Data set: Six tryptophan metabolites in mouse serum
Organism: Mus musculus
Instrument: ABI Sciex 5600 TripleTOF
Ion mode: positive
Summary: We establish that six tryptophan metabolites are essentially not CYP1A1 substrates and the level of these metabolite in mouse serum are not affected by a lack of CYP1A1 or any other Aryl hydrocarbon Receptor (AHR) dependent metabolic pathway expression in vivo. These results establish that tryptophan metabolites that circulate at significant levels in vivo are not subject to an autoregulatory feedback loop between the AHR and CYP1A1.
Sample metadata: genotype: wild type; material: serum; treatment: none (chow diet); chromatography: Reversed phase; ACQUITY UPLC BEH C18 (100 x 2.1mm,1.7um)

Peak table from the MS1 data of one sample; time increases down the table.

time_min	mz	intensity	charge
5.57	167.0692	1.5e2	-
5.57	295.1171	1.3e2	-
5.57	207.0632	8.8e1	-
5.61	55.0074	2.4e2	-
5.61	665.3640	2.1e2	-
5.61	393.2984	6.5e1	-
5.66	596.3399	4.8e2	-
5.66	207.1379	1.3e2	-
5.66	60.0441	1.0e2	-
5.66	71.9287	8.1e1	-
5.70	302.1943	3.5e2	-
5.70	423.1622	3.2e2	-
5.70	434.1115	1.9e2	-
5.70	787.3975	1.7e2	-
5.70	128.9501	1.2e2	-
5.74	153.0900	1.8e3	-
5.74	263.1482	1.0e3	-
5.79	363.1991	1.9e3	-
5.79	68.0114	1.0e3	-
5.79	235.0943	3.8e2	-
5.87	173.0794	3.0e2	-
5.92	225.1093	1.4e3	-
5.92	499.2868	8.7e2	1
5.92	112.9551	5.3e2	-
5.92	620.7444	4.4e2	2
5.96	195.0985	1.1e3	-
5.96	130.9656	6.0e2	-
5.96	811.2638	3.8e2	-
5.96	199.0944	3.0e2	-
5.96	477.3065	2.7e2	-
6.00	771.2905	1.2e3	2
6.00	294.1917	1.0e3	-
6.00	166.0852	4.7e2	-
6.05	181.0839	6.4e2	-
6.05	193.0835	3.8e2	-
6.05	822.2578	3.1e2	-
6.05	357.1474	2.5e2	-
6.05	171.1000	1.2e2	-
6.09	269.0335	1.6e3	-
6.09	241.1035	1.5e3	-
6.09	707.4068	9.2e2	1
6.09	239.0884	8.5e2	-
6.09	140.0673	7.0e2	-
6.09	267.1196	5.2e2	-
6.09	737.4130	3.3e2	1
6.13	283.1154	1.4e3	1
6.13	373.1456	1.3e3	-
6.13	403.1934	6.0e2	-
6.13	311.2064	4.8e2	-
6.13	315.1409	3.1e2	-
6.13	819.4750	2.4e2	-
6.13	413.2615	1.7e2	-
6.13	261.1304	1.4e2	-
6.13	837.7213	1.3e2	-
6.17	427.1931	3.9e2	-
6.17	161.0955	2.0e2	-
6.17	309.1282	1.2e2	-
6.17	484.2651	1.0e2	-
6.22	433.1080	3.5e2	-
6.22	483.2864	2.6e2	-
6.22	217.1043	2.3e2	-
6.22	190.9329	2.0e2	-
6.26	185.1143	5.5e2	-
6.26	848.4854	3.0e2	-
6.26	398.7517	2.2e2	-
6.26	392.2885	1.8e2	-
6.26	203.0508	1.1e2	-
6.26	249.1854	9.4e1	-
6.30	610.3541	9.8e2	1
6.35	469.0718	1.7e3	-
6.35	188.0698	1.1e3	-
6.35	143.0696	4.3e2	-
6.35	842.3698	4.0e2	-
6.39	125.0951	1.7e3	-
6.39	308.0898	1.5e3	-
6.39	208.0954	1.1e3	-
6.39	183.0996	9.6e2	-
6.39	818.4760	7.7e2	-
6.39	225.1109	5.9e2	-
6.39	391.2835	4.4e2	-
6.43	130.0640	3.4e2	-
6.43	527.0457	2.9e2	-
6.43	706.3977	1.6e2	-
6.43	307.5834	9.7e1	-
6.48	721.4225	8.0e2	1
6.48	264.1797	5.1e2	-
6.48	215.1277	4.3e2	-
6.48	288.0835	3.1e2	-
6.48	998.0916	2.2e2	-
6.48	279.1200	2.2e2	-
6.48	209.1147	1.1e2	-
6.52	303.1768	9.7e2	-
6.52	227.1252	9.1e2	-
6.52	929.5402	5.4e2	1
6.52	372.2580	4.7e2	-
6.52	355.2293	3.7e2	-
6.52	959.5560	3.0e2	-
6.52	682.8604	2.3e2	-
6.52	313.1481	2.2e2	-
6.52	236.9397	1.8e2	-
